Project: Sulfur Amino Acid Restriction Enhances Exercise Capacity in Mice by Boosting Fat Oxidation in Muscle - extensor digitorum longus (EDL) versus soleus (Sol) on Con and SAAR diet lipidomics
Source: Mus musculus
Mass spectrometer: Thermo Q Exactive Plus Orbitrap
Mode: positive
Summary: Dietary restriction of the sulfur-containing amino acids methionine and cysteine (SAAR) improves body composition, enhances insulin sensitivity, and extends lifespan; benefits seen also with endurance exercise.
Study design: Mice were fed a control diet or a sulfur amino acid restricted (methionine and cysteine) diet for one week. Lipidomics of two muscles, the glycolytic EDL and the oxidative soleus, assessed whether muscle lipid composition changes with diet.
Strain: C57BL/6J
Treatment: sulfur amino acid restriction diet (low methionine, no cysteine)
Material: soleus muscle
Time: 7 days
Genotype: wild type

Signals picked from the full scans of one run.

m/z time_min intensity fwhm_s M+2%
946.808 18.26 5.2e5 14 -
798.650 18.26 5.1e5 7 -
556.507 18.26 4.8e5 7 -
669.438 18.26 4.3e5 11 -
767.779 18.26 3.6e5 78 -
782.570 18.26 3.2e5 21 -
820.738 18.29 2.6e6 13 21
741.598 18.29 1.2e6 10 -
539.482 18.29 1.2e6 11 -
932.826 18.29 1.1e6 21 -
646.928 18.29 8.3e5 7 -
464.373 18.29 7.5e5 74 -
810.659 18.29 5.1e5 21 -
265.252 18.29 3.6e5 187 -
627.462 18.31 3.0e6 15 12
818.720 18.31 2.3e6 13 -
758.712 18.31 2.0e6 179 -
774.659 18.31 1.8e6 20 -
492.404 18.31 8.9e5 31 -
692.727 18.31 8.6e5 29 -
622.649 18.31 8.3e5 31 -
646.938 18.31 7.9e5 11 -
846.726 18.31 6.5e5 18 -
603.534 18.31 5.8e5 31 -
478.388 18.33 2.3e6 127 -
525.466 18.33 2.1e6 10 -
542.492 18.33 6.2e5 10 -
731.684 18.33 5.3e5 60 -
939.761 18.33 5.0e5 15 -
633.531 18.33 3.7e5 52 -
479.319 18.33 3.6e5 193 -
923.767 18.33 3.3e5 21 -
814.445 18.33 3.3e5 10 -
358.200 18.36 3.1e6 77 -
880.759 18.36 2.5e6 14 -
790.729 18.36 1.9e6 131 -
698.628 18.36 7.3e5 14 -
882.763 18.36 5.7e5 14 -
837.520 18.36 5.7e5 17 -
777.718 18.36 3.5e5 95 -
816.754 18.36 3.3e5 42 -
746.676 18.38 2.7e6 149 -
871.737 18.38 1.6e6 18 25
944.827 18.38 1.4e6 42 -
828.698 18.38 1.1e6 8 -
727.578 18.38 8.8e5 8 -
556.529 18.38 8.4e5 8 -
767.615 18.38 6.1e5 13 -
790.689 18.38 5.6e5 6 -
938.779 18.38 5.4e5 56 -
891.568 18.38 4.6e5 14 -
395.225 18.38 4.0e5 100 -
880.794 18.38 3.9e5 31 -
908.825 18.38 3.5e5 17 -
707.746 18.38 3.4e5 22 -
963.842 18.38 3.2e5 13 -
832.738 18.40 2.3e6 13 17
936.765 18.40 5.8e5 15 -
836.675 18.40 5.5e5 13 -
900.764 18.40 3.9e5 32 -
399.177 18.40 3.4e5 116 -
724.644 18.43 2.9e6 14 12
376.211 18.43 1.9e6 116 -
958.842 18.43 1.5e6 20 -
972.858 18.43 1.1e6 35 -
484.268 18.43 7.2e5 127 -
359.204 18.43 6.5e5 119 -
798.690 18.43 4.1e5 28 -
526.316 18.43 3.4e5 159 -
394.221 18.45 1.9e6 116 -
844.737 18.45 1.5e6 15 -
970.842 18.45 1.3e6 33 -
466.258 18.45 6.9e5 130 -
300.231 18.45 6.6e5 7 -
902.778 18.45 4.9e5 29 -
451.487 18.45 4.9e5 13 -
269.226 18.45 3.7e5 13 -
939.783 18.45 3.3e5 50 -
812.675 18.47 2.5e6 13 -
960.821 18.47 1.6e6 11 -
988.787 18.47 1.1e6 8 -
901.682 18.47 1.0e6 11 -
826.691 18.47 7.6e5 13 -
832.882 18.47 5.5e5 17 -
314.247 18.47 4.6e5 8 -
858.753 18.50 1.8e6 10 -
418.258 18.50 1.5e6 156 -
946.842 18.50 1.3e6 56 -
869.799 18.50 1.1e6 10 -
934.841 18.50 1.0e6 17 -
436.268 18.50 1.0e6 144 -
793.630 18.50 7.2e5 10 -
962.780 18.50 4.1e5 11 -
550.591 18.50 3.9e5 6 -
929.792 18.50 3.4e5 25 -
998.874 18.50 3.4e5 13 -
870.753 18.52 9.7e5 10 -
892.722 18.52 7.8e5 13 -
984.857 18.52 6.3e5 11 -
818.733 18.52 6.0e5 20 -
